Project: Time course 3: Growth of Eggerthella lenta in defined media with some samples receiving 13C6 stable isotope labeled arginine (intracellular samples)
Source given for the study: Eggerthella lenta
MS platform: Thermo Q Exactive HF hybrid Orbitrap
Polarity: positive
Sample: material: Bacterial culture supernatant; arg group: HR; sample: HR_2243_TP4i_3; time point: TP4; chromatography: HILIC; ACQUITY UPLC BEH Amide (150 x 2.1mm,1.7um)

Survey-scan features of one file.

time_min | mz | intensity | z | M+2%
8.29 | 95.0493 | 2.5e5 | - | -
8.29 | 140.1434 | 1.1e5 | - | -
8.29 | 241.9721 | 1.1e5 | - | -
8.29 | 196.1523 | 7.2e4 | - | -
8.29 | 192.1020 | 6.0e4 | - | -
8.29 | 91.0543 | 5.2e4 | - | -
8.29 | 139.9634 | 4.8e4 | - | -
8.29 | 150.1127 | 4.5e4 | - | -
8.29 | 239.1496 | 4.4e4 | - | -
8.30 | 87.0918 | 4.1e5 | - | -
8.30 | 214.0706 | 3.4e5 | - | -
8.30 | 214.9721 | 1.6e5 | - | -
8.30 | 213.2127 | 1.6e5 | - | -
8.30 | 118.0681 | 4.9e4 | - | -
8.31 | 90.0551 | 4.1e5 | - | -
8.31 | 61.0399 | 1.4e5 | - | -
8.31 | 132.1046 | 8.4e4 | - | -
8.31 | 118.0674 | 6.8e4 | - | -
8.31 | 231.1299 | 6.1e4 | - | -
8.31 | 118.0884 | 5.3e4 | - | -
8.31 | 127.0868 | 5.0e4 | - | -
8.31 | 60.0446 | 3.2e5 | - | -
8.31 | 198.1770 | 2.4e5 | - | -
8.31 | 161.1287 | 1.2e5 | - | -
8.31 | 172.1529 | 7.2e4 | - | -
8.31 | 200.0745 | 5.2e4 | - | -
8.31 | 250.1779 | 5.2e4 | - | -
8.31 | 172.1336 | 4.7e4 | - | -
8.31 | 196.1876 | 4.4e4 | - | -
8.32 | 179.1214 | 6.4e5 | - | -
8.32 | 223.1500 | 5.8e5 | - | -
8.32 | 76.0394 | 4.3e5 | - | -
8.32 | 163.0982 | 3.2e5 | - | -
8.32 | 222.1460 | 1.8e5 | - | -
8.32 | 251.1810 | 1.5e5 | - | -
8.32 | 197.9468 | 1.1e5 | - | -
8.32 | 181.1217 | 1.0e5 | - | -
8.32 | 224.0888 | 9.0e4 | - | -
8.32 | 157.0974 | 6.9e4 | - | -
8.32 | 159.1211 | 6.7e4 | - | -
8.33 | 162.1141 | 6.4e5 | - | -
8.33 | 202.1063 | 1.5e5 | - | -
8.33 | 233.1221 | 5.3e4 | - | -
8.33 | 158.0813 | 5.1e4 | - | -
8.33 | 213.9677 | 4.8e4 | - | -
8.33 | 158.0349 | 4.3e4 | - | -
8.35 | 88.0758 | 2.1e5 | - | -
8.35 | 247.1290 | 1.4e5 | - | -
8.35 | 119.0857 | 6.1e4 | - | -
8.35 | 106.0499 | 4.2e4 | - | -
8.36 | 214.1227 | 9.1e4 | - | -
8.37 | 214.1293 | 6.1e4 | - | -
8.38 | 113.9638 | 9.3e4 | - | -
8.38 | 222.1711 | 8.2e4 | - | -
8.38 | 214.0454 | 5.6e4 | - | -
8.39 | 159.9695 | 1.2e5 | - | -
8.39 | 158.0194 | 5.8e4 | - | -
8.39 | 158.0213 | 4.4e4 | - | -
8.40 | 198.1814 | 1.5e5 | - | -
8.40 | 128.1184 | 1.0e5 | - | -
8.41 | 196.1616 | 2.0e5 | - | -
8.41 | 327.0317 | 1.3e5 | - | -
8.41 | 239.1450 | 1.0e5 | - | -
8.41 | 215.0807 | 9.7e4 | - | -
8.41 | 197.1674 | 8.0e4 | - | -
8.41 | 142.0977 | 6.0e4 | - | -
8.41 | 349.0141 | 5.0e4 | - | -
8.41 | 233.1217 | 5.0e4 | - | -
8.42 | 319.1139 | 6.7e5 | - | -
8.42 | 320.1173 | 6.1e5 | 1 | -
8.42 | 341.0959 | 3.9e5 | - | -
8.42 | 342.0993 | 3.2e5 | 1 | -
8.42 | 214.1262 | 6.7e4 | - | -
8.42 | 214.0489 | 6.5e4 | - | -
8.42 | 139.0503 | 5.1e4 | - | -
8.42 | 364.0812 | 5.0e4 | - | -
8.42 | 106.0499 | 4.4e4 | - | -
8.43 | 60.0446 | 3.7e5 | - | -
8.43 | 70.0653 | 2.9e5 | - | -
8.43 | 95.0492 | 2.6e5 | - | -
8.43 | 214.1156 | 1.6e5 | - | -
8.43 | 100.1122 | 1.5e5 | - | -
8.43 | 215.1047 | 1.0e5 | - | -
8.43 | 214.0580 | 8.0e4 | - | -
8.43 | 140.9960 | 7.3e4 | - | -
8.43 | 119.0857 | 5.3e4 | - | -
8.44 | 86.0602 | 1.4e5 | - | -
8.44 | 186.9813 | 6.5e4 | - | -
8.44 | 139.9881 | 6.2e4 | - | -
8.44 | 213.9720 | 5.4e4 | - | -
8.44 | 195.1232 | 4.9e4 | - | -
8.44 | 199.9755 | 4.7e4 | - | -
8.46 | 214.1190 | 9.8e4 | - | -
8.46 | 118.0691 | 4.9e4 | - | -
8.46 | 223.9882 | 8.6e4 | - | -
8.46 | 209.9458 | 4.9e4 | - | -
8.47 | 90.9768 | 6.1e4 | - | -
8.47 | 213.8692 | 4.7e4 | - | -
8.49 | 166.0535 | 4.4e5 | 1 | -
8.49 | 214.0342 | 3.2e5 | - | -
8.49 | 196.1200 | 6.3e4 | - | -
8.49 | 143.9592 | 6.2e4 | - | -
8.49 | 78.0423 | 4.7e4 | - | -
8.49 | 228.2328 | 4.6e4 | - | -
8.51 | 214.1436 | 1.9e5 | - | -
8.51 | 132.0553 | 1.1e5 | - | -
8.51 | 188.0351 | 8.6e4 | - | -
8.51 | 167.1544 | 7.0e4 | - | -
8.51 | 152.0475 | 6.9e4 | - | -
8.51 | 159.0267 | 5.2e4 | - | -
8.51 | 198.1741 | 4.9e4 | - | -
8.52 | 192.0438 | 1.5e5 | - | -
8.52 | 252.1979 | 1.2e5 | - | -
8.52 | 118.0884 | 4.3e4 | - | -
8.53 | 101.0711 | 3.2e5 | - | -
8.53 | 191.0408 | 2.2e5 | - | -
8.53 | 185.0329 | 2.1e5 | - | -
8.53 | 315.1280 | 1.4e5 | - | -
8.53 | 61.0399 | 1.4e5 | - | -
8.53 | 242.0230 | 1.4e5 | - | -
8.53 | 151.0481 | 1.4e5 | - | -
8.53 | 316.1315 | 1.3e5 | - | -
8.53 | 152.0319 | 1.2e5 | - | -
8.53 | 186.0355 | 1.1e5 | - | -
8.53 | 149.0770 | 1.1e5 | - | -
8.53 | 152.0935 | 1.0e5 | - | -
8.53 | 98.0714 | 9.3e4 | - | -
8.53 | 152.0514 | 9.0e4 | - | -
8.53 | 153.0354 | 8.8e4 | - | -
8.53 | 226.1455 | 8.4e4 | - | -
8.53 | 348.0688 | 7.8e4 | - | -
8.53 | 338.1136 | 7.6e4 | - | -
8.53 | 347.0652 | 7.5e4 | - | -
8.53 | 251.1948 | 7.3e4 | - | -
8.53 | 166.1092 | 5.6e4 | - | -
8.53 | 215.0360 | 4.4e4 | - | -
8.54 | 214.1122 | 2.6e5 | - | -
8.54 | 243.0256 | 8.4e4 | - | -
8.54 | 198.1238 | 5.5e4 | - | -
8.55 | 132.1045 | 6.4e4 | - | -
8.55 | 268.9836 | 6.1e4 | - | -
8.55 | 96.0445 | 6.0e4 | - | -
8.55 | 97.0397 | 4.2e4 | - | -
8.55 | 196.1616 | 2.1e5 | - | -
8.55 | 184.9855 | 1.6e5 | - | -
8.55 | 217.0980 | 6.7e4 | - | -
8.56 | 251.1754 | 4.1e5 | 1 | -
8.56 | 214.1474 | 3.3e5 | - | -
8.56 | 231.1698 | 9.4e4 | - | -
8.56 | 196.2203 | 6.3e4 | - | -
8.56 | 170.1176 | 5.0e4 | - | -
8.57 | 208.1565 | 2.9e5 | - | -
8.57 | 258.1104 | 2.3e5 | - | -
8.57 | 217.1544 | 1.8e5 | - | -
8.57 | 196.1802 | 1.6e5 | - | -
8.57 | 268.1405 | 1.6e5 | - | -
8.57 | 221.1676 | 1.0e5 | - | -
8.57 | 119.0856 | 7.3e4 | - | -
8.57 | 198.1960 | 6.2e4 | - | -
8.57 | 195.1229 | 5.2e4 | - | -
8.59 | 265.0122 | 4.8e5 | - | -
8.59 | 150.0140 | 2.9e5 | - | -
8.59 | 198.1770 | 2.6e5 | - | -
8.59 | 205.9748 | 1.7e5 | - | -
8.59 | 104.0707 | 1.7e5 | - | -
8.59 | 370.0548 | 1.6e5 | - | -
8.59 | 180.1246 | 1.4e5 | - | -
8.59 | 392.0369 | 9.7e4 | - | -
8.59 | 209.1344 | 7.7e4 | - | -
8.59 | 196.1544 | 7.1e4 | - | -
8.59 | 313.1438 | 7.0e4 | - | -
8.59 | 391.0288 | 6.9e4 | - | -
8.59 | 139.0504 | 6.0e4 | - | -
8.59 | 451.0525 | 5.7e4 | - | -
8.59 | 214.1362 | 4.9e4 | - | -
8.59 | 584.3580 | 4.7e4 | - | -
8.59 | 127.0728 | 4.6e4 | - | -
8.60 | 90.0551 | 5.0e5 | - | -
8.60 | 286.9940 | 2.6e5 | - | -
8.60 | 181.1391 | 2.6e5 | - | -
8.60 | 190.1192 | 2.3e5 | - | -
8.60 | 138.1142 | 2.2e5 | - | -
8.60 | 121.0875 | 2.1e5 | - | -
8.60 | 346.0098 | 1.7e5 | - | -
8.60 | 83.0605 | 1.7e5 | - | -
8.60 | 369.0466 | 1.5e5 | - | -
8.60 | 156.0770 | 1.3e5 | - | -
8.60 | 107.0470 | 1.0e5 | - | -
8.60 | 223.0754 | 1.0e5 | - | -
8.60 | 264.0048 | 1.0e5 | - | -
8.60 | 384.0357 | 8.6e4 | - | -
8.60 | 200.9964 | 8.1e4 | - | -
8.60 | 257.9467 | 7.9e4 | - | -
8.60 | 235.0020 | 7.5e4 | - | -
8.60 | 176.1035 | 7.3e4 | - | -
8.60 | 319.1325 | 7.1e4 | - | -
8.60 | 196.1197 | 6.7e4 | - | -
8.60 | 279.9284 | 5.8e4 | - | -
8.60 | 473.0347 | 5.8e4 | - | -
8.60 | 394.0374 | 5.8e4 | - | -
